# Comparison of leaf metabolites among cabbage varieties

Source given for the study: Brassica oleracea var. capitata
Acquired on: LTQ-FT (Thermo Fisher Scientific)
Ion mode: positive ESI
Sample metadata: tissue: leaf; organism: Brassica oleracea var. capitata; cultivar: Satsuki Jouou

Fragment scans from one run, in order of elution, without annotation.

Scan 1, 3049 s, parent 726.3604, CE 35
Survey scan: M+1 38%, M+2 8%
516.438	22
558.657	22
611.811	23
613.371	100
614.494	28
627.461	70
654.614	22
707.531	42
708.317	42
710.620	22

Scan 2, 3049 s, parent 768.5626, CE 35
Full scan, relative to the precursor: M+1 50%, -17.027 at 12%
497.431	6
519.260	8
540.305	13
571.373	38
589.471	100
637.441	6
655.423	29
656.370	28
670.546	8
733.266	6

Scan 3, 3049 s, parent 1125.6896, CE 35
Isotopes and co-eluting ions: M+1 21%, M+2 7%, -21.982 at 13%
995.673	7
996.658	4
1038.660	4
1065.989	14
1066.655	100
1067.648	68
1096.624	4
1106.603	25
1107.732	20

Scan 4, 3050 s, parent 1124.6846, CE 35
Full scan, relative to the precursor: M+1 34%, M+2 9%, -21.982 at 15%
994.652	4
995.642	6
1038.583	4
1065.627	55
1066.630	100
1105.754	13
1106.676	24

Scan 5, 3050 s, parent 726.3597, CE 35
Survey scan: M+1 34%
333.354	21
371.392	31
374.388	19
375.224	26
523.712	45
596.517	22
609.460	20
613.335	100
614.031	33
707.567	71

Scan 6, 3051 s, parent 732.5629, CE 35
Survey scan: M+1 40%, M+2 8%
453.304	4
454.468	5
520.419	10
552.413	9
570.418	100
620.549	20
714.467	7

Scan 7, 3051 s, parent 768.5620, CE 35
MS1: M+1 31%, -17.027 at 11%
309.314	9
337.292	16
491.376	10
571.445	33
589.418	100
655.401	36
656.437	21
670.438	12
733.184	11
750.382	14

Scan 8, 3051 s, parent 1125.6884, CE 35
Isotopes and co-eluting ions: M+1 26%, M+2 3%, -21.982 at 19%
995.606	6
996.652	6
1066.050	16
1066.793	100
1067.667	84
1096.623	3
1097.676	3
1106.662	22
1107.664	26

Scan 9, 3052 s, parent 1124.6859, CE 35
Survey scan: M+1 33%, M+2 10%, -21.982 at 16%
994.545	6
995.576	8
1038.652	4
1065.643	75
1066.602	100
1096.700	4
1105.618	15
1106.614	28

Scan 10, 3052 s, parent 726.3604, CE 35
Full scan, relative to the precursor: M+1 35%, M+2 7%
515.553	20
518.242	18
577.593	13
612.739	34
613.583	92
614.527	34
663.379	30
707.678	100
708.654	29
709.664	31

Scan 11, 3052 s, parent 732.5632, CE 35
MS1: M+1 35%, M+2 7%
453.239	12
519.264	14
520.406	7
552.493	15
569.872	10
570.475	100
611.272	6
620.300	37
714.244	10
715.483	7

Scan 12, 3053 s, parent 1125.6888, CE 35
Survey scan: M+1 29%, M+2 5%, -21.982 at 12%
995.659	8
996.678	6
1066.093	25
1066.695	100
1067.627	84
1096.737	4
1097.662	3
1106.694	29
1107.698	21

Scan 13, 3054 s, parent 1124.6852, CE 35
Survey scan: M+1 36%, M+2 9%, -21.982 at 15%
994.594	5
995.689	8
1038.642	5
1065.632	61
1066.605	100
1067.604	3
1096.632	4
1105.630	14
1106.670	23

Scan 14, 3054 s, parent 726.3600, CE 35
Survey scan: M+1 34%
330.904	17
347.251	18
366.274	25
525.153	23
612.990	41
613.732	100
627.062	20
628.196	31
707.509	27
708.563	26

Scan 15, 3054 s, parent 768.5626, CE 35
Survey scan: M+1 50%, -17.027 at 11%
491.357	11
519.462	9
540.233	12
571.485	19
589.366	100
655.407	48
656.537	26
670.507	6
733.333	7
750.262	9

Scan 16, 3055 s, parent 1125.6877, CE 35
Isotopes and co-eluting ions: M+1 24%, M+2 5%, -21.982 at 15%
995.534	6
996.584	7
1039.690	3
1065.802	6
1066.630	60
1067.599	100
1097.820	3
1106.624	14
1107.639	28

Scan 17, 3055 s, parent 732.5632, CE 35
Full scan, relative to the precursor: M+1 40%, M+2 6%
280.100	9
453.278	16
454.344	17
519.781	8
520.459	19
552.418	10
570.348	100
612.318	13
620.439	89
714.755	7

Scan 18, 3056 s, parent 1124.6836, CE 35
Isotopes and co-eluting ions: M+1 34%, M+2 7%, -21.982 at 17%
994.572	6
995.697	6
1038.627	3
1065.620	88
1066.601	100
1095.545	3
1096.689	3
1105.634	18
1106.619	25

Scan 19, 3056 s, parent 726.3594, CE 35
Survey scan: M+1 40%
272.131	12
412.922	26
467.257	24
609.360	12
613.686	100
627.222	19
631.433	13
694.108	27
707.266	48
708.356	14

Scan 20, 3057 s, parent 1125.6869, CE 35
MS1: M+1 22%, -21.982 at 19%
995.625	8
996.684	5
1038.732	3
1066.564	100
1067.613	87
1097.662	4
1106.606	22
1107.686	22

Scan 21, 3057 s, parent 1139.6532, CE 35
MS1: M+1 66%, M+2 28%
1010.716	3
1053.535	3
1081.566	100
1111.547	3
1121.589	37

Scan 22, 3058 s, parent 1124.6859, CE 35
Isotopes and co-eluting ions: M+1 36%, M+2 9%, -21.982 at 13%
994.632	6
995.717	7
1038.587	4
1065.637	74
1066.592	100
1096.731	4
1105.619	17
1106.639	25

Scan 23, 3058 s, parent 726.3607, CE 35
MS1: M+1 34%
371.249	71
514.183	49
527.519	43
613.295	77
614.561	88
628.972	41
636.148	46
655.534	41
686.338	44
707.524	100

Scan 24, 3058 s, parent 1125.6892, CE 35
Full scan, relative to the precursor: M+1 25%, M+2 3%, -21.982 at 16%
995.578	7
996.577	5
1039.678	4
1065.955	12
1066.693	95
1067.624	100
1096.644	4
1097.745	4
1106.603	24
1107.609	28

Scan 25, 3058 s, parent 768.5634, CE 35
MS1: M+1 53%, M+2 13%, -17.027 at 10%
337.265	14
491.412	25
519.266	9
540.020	10
571.508	29
589.434	100
655.519	46
656.496	40
750.514	17
751.486	9

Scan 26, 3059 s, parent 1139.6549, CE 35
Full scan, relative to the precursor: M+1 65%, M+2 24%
1010.656	4
1053.620	3
1080.988	7
1081.617	100
1111.662	3
1121.607	45

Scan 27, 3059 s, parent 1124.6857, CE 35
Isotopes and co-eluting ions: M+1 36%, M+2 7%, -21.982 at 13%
995.580	9
1065.658	29
1066.650	100
1096.701	4
1105.774	8
1106.663	23

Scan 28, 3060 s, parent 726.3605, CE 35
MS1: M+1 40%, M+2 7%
441.467	13
499.482	10
596.535	47
613.475	100
614.624	11
623.606	9
627.303	18
632.085	11
707.370	35
708.532	56

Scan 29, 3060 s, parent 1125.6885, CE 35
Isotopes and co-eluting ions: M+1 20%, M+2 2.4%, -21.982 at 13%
995.649	6
996.670	7
1039.623	4
1065.985	11
1066.652	80
1067.609	100
1096.516	4
1097.602	4
1106.611	20
1107.639	28

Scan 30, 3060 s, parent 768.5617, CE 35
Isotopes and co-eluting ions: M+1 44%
491.258	17
519.362	7
571.582	22
588.939	11
589.539	100
655.345	49
656.492	30
670.387	10
750.348	10
751.407	13

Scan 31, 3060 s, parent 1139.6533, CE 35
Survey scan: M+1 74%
1010.540	4
1053.553	3
1081.520	100
1121.602	38

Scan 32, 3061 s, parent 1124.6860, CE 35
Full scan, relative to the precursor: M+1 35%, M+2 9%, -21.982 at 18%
994.613	6
995.664	6
1038.591	3
1065.621	75
1066.626	100
1105.628	16
1106.642	26

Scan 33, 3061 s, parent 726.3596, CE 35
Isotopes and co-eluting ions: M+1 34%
404.232	25
570.853	25
608.533	39
613.435	100
614.400	81
624.131	43
628.638	25
689.462	29
707.772	100
708.525	48

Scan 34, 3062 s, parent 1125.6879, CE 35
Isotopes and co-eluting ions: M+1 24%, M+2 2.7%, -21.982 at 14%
995.695	6
1066.588	100
1067.647	43
1096.731	3
1106.659	23
1107.659	12

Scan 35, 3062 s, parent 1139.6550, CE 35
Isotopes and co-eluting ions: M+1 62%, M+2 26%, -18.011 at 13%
1010.505	4
1053.592	3
1081.592	100
1111.669	3
1121.598	36

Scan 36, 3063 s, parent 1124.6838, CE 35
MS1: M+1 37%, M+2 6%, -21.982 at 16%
994.557	3
995.584	8
1065.645	41
1066.609	100
1105.739	11
1106.635	22

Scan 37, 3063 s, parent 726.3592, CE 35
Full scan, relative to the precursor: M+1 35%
410.477	39
447.528	31
613.533	97
614.549	100
627.375	75
631.555	43
654.528	58
655.462	35
707.342	45
708.695	89

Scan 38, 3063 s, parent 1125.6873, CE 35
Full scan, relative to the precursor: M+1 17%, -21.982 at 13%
995.604	6
996.580	5
1038.746	3
1039.678	4
1066.578	87
1067.610	100
1096.564	3
1097.613	4
1106.644	19
1107.694	25

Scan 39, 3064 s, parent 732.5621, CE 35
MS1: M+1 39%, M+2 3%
454.354	6
520.326	4
551.947	4
552.608	10
570.377	100
612.310	7
620.433	33
622.420	4
713.997	4
714.808	8

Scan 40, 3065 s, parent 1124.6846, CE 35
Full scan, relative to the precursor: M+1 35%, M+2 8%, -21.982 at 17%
994.501	6
995.600	7
1065.615	73
1066.619	100
1095.577	3
1096.637	4
1105.602	17
1106.618	25

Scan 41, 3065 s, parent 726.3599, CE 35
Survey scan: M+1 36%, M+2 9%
337.066	7
595.439	14
596.475	85
609.359	9
612.381	10
613.481	100
627.413	9
628.345	10
708.017	70
708.924	16

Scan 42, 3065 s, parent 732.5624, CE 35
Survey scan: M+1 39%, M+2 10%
519.337	4
520.212	4
552.375	12
570.314	100
610.823	3
612.302	7
619.893	10
620.533	35
622.324	7
653.381	5

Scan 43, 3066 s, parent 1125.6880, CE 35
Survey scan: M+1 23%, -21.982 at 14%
995.643	5
996.691	7
1039.721	4
1066.595	58
1067.620	100
1097.752	4
1106.611	11
1107.635	27

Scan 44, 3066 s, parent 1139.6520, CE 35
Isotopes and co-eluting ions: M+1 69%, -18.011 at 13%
1010.725	3
1053.629	3
1080.998	8
1081.607	100
1111.591	3
1121.607	40

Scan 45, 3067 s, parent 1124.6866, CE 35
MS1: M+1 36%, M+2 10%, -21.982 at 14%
994.573	5
995.643	7
1038.700	4
1065.651	62
1066.627	100
1096.758	3
1105.698	13
1106.678	26

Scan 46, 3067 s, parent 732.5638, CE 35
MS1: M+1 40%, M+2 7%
552.409	7
570.340	100
598.325	4
620.283	13
622.320	6

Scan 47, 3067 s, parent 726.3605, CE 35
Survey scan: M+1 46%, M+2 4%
389.916	10
441.383	10
596.151	17
596.816	16
599.252	10
613.766	100
614.695	11
680.304	11
707.492	32
708.414	20

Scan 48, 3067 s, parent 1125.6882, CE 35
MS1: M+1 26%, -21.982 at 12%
995.692	8
996.693	6
1038.563	4
1066.067	18
1066.713	100
1067.633	90
1096.633	5
1097.691	4
1106.617	26
1107.635	24

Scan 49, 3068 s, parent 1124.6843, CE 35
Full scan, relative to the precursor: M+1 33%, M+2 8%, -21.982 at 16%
994.619	4
995.635	8
1038.637	4
1065.657	42
1066.628	100
1096.630	5
1105.710	10
1106.648	25

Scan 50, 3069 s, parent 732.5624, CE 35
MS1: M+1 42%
552.502	13
569.904	24
570.550	100
612.245	3
620.442	14
714.544	4

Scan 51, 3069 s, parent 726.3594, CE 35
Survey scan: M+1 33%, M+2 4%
353.267	32
432.490	20
481.199	19
509.251	22
514.709	29
569.563	36
613.081	68
613.711	50
614.576	83
707.585	100

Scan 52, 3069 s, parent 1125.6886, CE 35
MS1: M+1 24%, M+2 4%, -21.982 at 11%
995.647	8
996.584	4
1038.678	4
1065.967	13
1066.692	100
1067.631	63
1096.656	4
1106.659	25
1107.667	18

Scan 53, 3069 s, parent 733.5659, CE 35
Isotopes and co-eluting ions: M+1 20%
507.257	7
521.328	6
553.566	7
570.377	23
571.366	100
612.357	23
621.405	33
622.419	14
623.195	10
687.322	6

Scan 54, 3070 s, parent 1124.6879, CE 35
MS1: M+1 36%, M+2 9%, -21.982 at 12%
994.573	6
995.603	7
1038.642	4
1065.763	91
1066.686	100
1096.709	4
1105.628	17
1106.652	28

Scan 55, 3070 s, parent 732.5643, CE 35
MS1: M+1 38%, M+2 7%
552.482	7
570.469	100
620.407	8
714.046	4

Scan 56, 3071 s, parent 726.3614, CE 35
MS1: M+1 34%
374.965	14
457.333	12
613.454	100
614.568	26
627.388	26
636.634	14
655.454	15
701.485	12
707.616	82
708.446	22

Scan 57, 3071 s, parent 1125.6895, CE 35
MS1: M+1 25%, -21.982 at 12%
995.657	7
996.677	7
1038.688	3
1039.694	5
1066.604	100
1067.592	92
1096.658	4
1097.636	4
1106.637	21
1107.632	24

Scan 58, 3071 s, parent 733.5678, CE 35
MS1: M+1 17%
552.737	4
553.484	12
570.598	22
571.516	100
612.338	17
621.394	14
622.466	10
635.616	5
697.654	4
715.564	5

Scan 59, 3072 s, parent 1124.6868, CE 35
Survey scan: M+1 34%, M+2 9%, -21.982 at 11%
994.579	4
995.617	7
1038.684	4
1065.646	50
1066.618	100
1105.602	11
1106.663	25

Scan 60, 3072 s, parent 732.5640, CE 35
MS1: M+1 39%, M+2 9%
552.482	9
570.290	100
620.451	5

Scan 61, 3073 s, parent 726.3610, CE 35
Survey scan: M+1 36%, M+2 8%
360.230	7
470.230	8
596.282	12
601.462	10
609.269	13
613.428	100
614.524	22
694.468	10
707.476	24
708.498	23

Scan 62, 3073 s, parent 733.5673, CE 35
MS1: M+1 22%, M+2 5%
553.379	12
570.506	14
571.420	100
611.978	9
612.844	5
621.495	10
622.434	10
650.249	5
653.369	7
715.581	9

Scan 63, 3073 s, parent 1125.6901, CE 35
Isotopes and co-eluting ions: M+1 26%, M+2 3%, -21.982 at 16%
995.702	8
996.573	7
1039.604	4
1066.142	18
1066.893	100
1067.708	87
1096.587	3
1097.679	5
1106.646	20
1107.621	29

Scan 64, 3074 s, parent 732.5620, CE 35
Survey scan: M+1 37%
552.546	8
570.341	100
620.532	3

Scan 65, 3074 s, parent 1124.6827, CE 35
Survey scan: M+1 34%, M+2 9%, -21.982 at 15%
994.510	4
995.633	6
1038.685	3
1065.653	44
1066.602	100
1096.607	4
1105.759	8
1106.665	25

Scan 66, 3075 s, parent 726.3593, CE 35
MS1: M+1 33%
460.290	17
472.660	14
516.481	14
526.182	15
527.186	13
613.394	72
614.247	19
640.924	14
679.625	12
707.897	100

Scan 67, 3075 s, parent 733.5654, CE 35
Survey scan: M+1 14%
521.495	4
535.574	3
553.665	8
570.426	28
571.383	100
612.253	15
620.995	5
621.862	14
655.199	3
715.479	12

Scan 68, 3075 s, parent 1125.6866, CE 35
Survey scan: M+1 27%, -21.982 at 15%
995.600	8
996.660	7
1038.663	4
1066.594	100
1067.621	95
1097.709	3
1106.656	22
1107.677	27

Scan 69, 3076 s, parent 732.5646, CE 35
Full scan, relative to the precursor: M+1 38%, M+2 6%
552.467	8
570.387	100
620.554	3

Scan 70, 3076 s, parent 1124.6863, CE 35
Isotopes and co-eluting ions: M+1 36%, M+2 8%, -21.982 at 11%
994.608	4
995.631	6
1038.649	4
1065.651	54
1066.612	100
1096.639	4
1105.619	11
1106.617	24

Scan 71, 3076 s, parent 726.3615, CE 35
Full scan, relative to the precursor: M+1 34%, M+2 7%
373.229	31
512.360	20
513.546	20
556.002	18
596.375	21
612.517	71
613.197	100
614.133	64
662.443	14
707.342	90

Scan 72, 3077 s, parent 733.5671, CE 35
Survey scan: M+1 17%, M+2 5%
453.266	6
553.483	7
570.487	42
571.430	100
596.276	3
612.329	6
621.354	7
623.372	9
715.506	6

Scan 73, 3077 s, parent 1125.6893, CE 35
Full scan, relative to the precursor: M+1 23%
995.629	6
996.639	6
1039.659	4
1066.618	90
1067.635	100
1097.655	3
1106.627	18
1107.619	28

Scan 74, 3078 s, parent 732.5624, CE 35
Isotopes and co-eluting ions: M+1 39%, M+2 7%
552.512	7
570.356	100
620.411	4

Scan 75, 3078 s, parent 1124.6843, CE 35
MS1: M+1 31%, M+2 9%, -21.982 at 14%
994.568	5
995.671	7
1038.661	4
1065.640	62
1066.629	100
1096.737	4
1105.654	14
1106.626	28

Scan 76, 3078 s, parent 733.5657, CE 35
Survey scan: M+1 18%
453.306	8
540.331	9
553.154	11
553.814	9
570.474	35
571.454	100
612.330	9
621.496	10
622.311	11
715.482	9

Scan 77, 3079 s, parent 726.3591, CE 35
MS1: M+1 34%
487.721	21
514.417	20
579.805	20
596.491	31
613.404	100
614.367	24
668.472	16
693.193	16
698.247	14
707.387	18

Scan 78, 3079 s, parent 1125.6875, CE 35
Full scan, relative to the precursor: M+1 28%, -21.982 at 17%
995.622	8
996.674	7
1039.614	5
1066.077	19
1066.790	100
1067.682	96
1096.612	3
1097.650	5
1106.630	22
1107.668	29

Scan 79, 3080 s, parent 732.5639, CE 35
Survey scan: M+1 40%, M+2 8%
552.523	10
569.777	6
570.421	100

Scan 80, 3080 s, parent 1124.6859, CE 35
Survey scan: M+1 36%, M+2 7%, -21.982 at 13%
995.621	6
1038.644	4
1065.748	41
1066.646	100
1096.689	4
1105.795	9
1106.654	25

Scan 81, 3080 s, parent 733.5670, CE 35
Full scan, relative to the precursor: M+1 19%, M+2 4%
521.489	14
552.307	6
553.570	7
570.703	52
571.385	100
612.369	16
621.424	29
622.413	22
623.109	9
715.396	11

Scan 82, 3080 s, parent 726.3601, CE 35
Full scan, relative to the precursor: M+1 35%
249.243	24
450.406	21
515.483	33
519.480	28
610.151	18
612.776	28
613.516	100
614.353	35
627.599	31
662.126	20

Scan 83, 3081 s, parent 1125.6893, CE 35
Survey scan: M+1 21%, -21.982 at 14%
995.765	7
996.686	7
1038.705	3
1039.620	4
1065.911	10
1066.799	100
1067.666	100
1097.652	4
1106.588	18
1107.660	32

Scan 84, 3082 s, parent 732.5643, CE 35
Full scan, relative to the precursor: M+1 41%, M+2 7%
552.489	8
570.415	100

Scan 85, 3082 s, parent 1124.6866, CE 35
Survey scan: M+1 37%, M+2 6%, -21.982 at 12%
994.551	3
995.535	7
1038.700	5
1065.793	40
1066.665	100
1096.693	4
1105.848	9
1106.626	24

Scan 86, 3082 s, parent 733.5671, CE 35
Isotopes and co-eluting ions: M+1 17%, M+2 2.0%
453.301	4
521.543	6
553.511	13
570.499	28
571.406	100
594.621	3
612.292	6
621.612	14
623.571	3

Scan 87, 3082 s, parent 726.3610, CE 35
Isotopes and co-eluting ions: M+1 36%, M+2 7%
418.453	37
461.287	28
496.050	25
569.493	28
587.742	25
613.601	100
628.704	45
681.303	26
707.701	87
708.743	27

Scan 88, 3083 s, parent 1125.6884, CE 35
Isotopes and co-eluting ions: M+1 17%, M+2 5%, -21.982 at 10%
996.654	7
1039.598	4
1066.535	43
1067.601	100
1097.714	4
1106.625	8
1107.692	29

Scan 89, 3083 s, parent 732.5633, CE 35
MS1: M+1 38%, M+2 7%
552.508	12
570.463	100

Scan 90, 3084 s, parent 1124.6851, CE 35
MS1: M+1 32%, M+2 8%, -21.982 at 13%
994.571	6
995.584	8
1037.697	3
1038.685	4
1065.659	94
1066.645	100
1095.608	4
1096.770	3
1105.667	22
1106.623	27

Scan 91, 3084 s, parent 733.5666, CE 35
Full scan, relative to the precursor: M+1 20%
535.348	6
552.653	6
553.509	11
570.492	21
571.375	100
612.396	11
621.278	10
622.225	12
625.974	7
715.613	6

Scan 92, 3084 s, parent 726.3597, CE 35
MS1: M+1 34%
375.872	5
596.431	100
604.554	9
609.390	11
613.425	83
614.093	15
627.360	7
636.279	6
707.406	28
708.171	53

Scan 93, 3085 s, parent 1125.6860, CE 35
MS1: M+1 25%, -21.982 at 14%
995.628	6
996.603	7
1039.689	4
1066.593	90
1067.618	100
1097.746	4
1106.629	20
1107.615	28

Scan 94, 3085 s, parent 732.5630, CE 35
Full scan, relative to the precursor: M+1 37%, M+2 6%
552.499	8
569.868	13
570.477	100
619.585	3

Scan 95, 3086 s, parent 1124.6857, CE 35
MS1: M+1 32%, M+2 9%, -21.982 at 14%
994.655	7
995.687	7
1037.673	3
1038.674	4
1065.666	96
1066.646	100
1095.661	4
1096.731	4
1105.686	23
1106.638	23

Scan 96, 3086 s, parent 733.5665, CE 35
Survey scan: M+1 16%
453.962	6
521.495	4
553.544	17
570.383	23
571.439	100
593.200	5
612.378	6
621.098	7
621.816	4
715.406	4

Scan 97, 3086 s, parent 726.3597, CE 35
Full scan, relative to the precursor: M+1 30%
353.912	13
596.448	27
601.308	25
613.309	100
614.174	23
614.775	38
627.155	21
631.722	13
707.404	66
708.494	17

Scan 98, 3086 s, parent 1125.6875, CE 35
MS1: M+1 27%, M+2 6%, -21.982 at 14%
995.647	9
996.635	5
1038.610	4
1039.624	3
1066.065	19
1066.699	100
1067.625	77
1096.615	5
1106.607	26
1107.635	21

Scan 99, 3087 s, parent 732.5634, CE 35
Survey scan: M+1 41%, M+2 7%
552.555	7
570.334	100
620.336	4

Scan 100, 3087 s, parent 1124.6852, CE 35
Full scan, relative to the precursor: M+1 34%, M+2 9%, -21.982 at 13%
994.605	8
995.642	6
1038.612	5
1065.658	92
1066.636	100
1095.606	3
1096.633	3
1105.668	21
1106.644	25

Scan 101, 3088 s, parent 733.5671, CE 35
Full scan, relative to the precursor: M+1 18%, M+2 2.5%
421.039	3
507.328	3
552.713	6
553.588	6
570.575	32
571.478	100
593.241	3
612.177	4
621.622	11
622.378	5

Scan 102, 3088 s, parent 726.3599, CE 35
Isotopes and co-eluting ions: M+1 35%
429.202	62
469.039	78
596.461	47
612.881	50
613.523	90
623.372	37
626.685	42
670.433	38
707.269	100
708.479	60

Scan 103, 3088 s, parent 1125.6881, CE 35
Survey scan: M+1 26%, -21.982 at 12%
995.639	6
996.624	6
1038.727	3
1039.656	4
1066.621	98
1067.638	100
1096.653	4
1097.677	4
1106.602	23
1107.634	25

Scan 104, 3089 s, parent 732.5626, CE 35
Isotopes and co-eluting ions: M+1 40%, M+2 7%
552.479	7
570.351	100
620.541	4

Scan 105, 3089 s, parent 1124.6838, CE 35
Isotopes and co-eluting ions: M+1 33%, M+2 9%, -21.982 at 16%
994.590	5
995.589	8
1038.757	3
1065.680	77
1066.661	100
1096.691	4
1105.708	16
1106.667	26

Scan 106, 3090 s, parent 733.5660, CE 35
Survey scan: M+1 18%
453.263	5
521.388	6
535.252	9
553.487	14
570.475	19
571.473	100
621.357	10
622.342	10
623.460	5
715.267	8

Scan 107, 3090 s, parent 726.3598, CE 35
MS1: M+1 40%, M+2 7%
394.415	33
455.366	18
612.402	25
613.480	100
614.349	46
627.628	25
638.122	26
647.916	18
669.672	33
707.399	55

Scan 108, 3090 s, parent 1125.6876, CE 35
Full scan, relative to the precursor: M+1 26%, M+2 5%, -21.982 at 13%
995.599	5
996.601	6
1039.694	4
1066.581	81
1067.629	100
1097.749	5
1106.629	17
1107.637	26

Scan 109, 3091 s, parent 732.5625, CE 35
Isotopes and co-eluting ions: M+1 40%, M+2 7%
552.413	8
570.387	100
620.494	5

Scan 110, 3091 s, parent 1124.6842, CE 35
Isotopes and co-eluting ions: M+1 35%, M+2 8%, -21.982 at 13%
994.583	7
995.661	7
1037.644	3
1038.631	4
1065.675	95
1066.647	100
1095.566	4
1105.657	19
1106.623	26

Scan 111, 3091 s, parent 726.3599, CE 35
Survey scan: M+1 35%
423.393	19
557.689	16
596.160	30
596.874	19
613.483	100
614.434	15
627.642	15
666.759	24
707.618	47
708.539	63

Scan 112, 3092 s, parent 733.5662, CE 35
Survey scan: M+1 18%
234.090	3
316.685	3
521.541	6
553.409	14
570.582	28
571.385	100
572.183	3
612.398	4
621.294	10
715.493	6

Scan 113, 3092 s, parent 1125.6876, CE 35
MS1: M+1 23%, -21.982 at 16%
995.694	7
996.655	7
1039.620	4
1066.578	100
1067.611	98
1096.638	4
1097.719	4
1106.672	21
1107.771	25

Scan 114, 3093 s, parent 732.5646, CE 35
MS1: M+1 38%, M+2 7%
552.525	10
570.337	100
620.462	5

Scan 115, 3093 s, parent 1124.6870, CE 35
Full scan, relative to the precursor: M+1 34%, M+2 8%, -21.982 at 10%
994.643	6
995.662	8
1037.700	3
1038.705	6
1065.673	83
1066.639	100
1096.564	4
1105.668	19
1106.604	29

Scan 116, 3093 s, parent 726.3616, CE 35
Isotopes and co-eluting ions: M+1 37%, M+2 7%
596.469	100
608.346	5
609.207	6
613.388	49
708.004	86
708.944	3

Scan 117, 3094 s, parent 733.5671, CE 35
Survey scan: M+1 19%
521.539	7
535.470	4
552.313	9
553.728	10
570.645	33
571.457	100
612.565	7
621.535	10
622.477	6
715.447	9

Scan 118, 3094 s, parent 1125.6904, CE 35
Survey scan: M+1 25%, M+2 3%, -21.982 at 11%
995.561	7
996.680	6
1039.605	4
1065.887	10
1066.616	89
1067.583	100
1096.702	4
1097.739	4
1106.628	21
1107.657	25
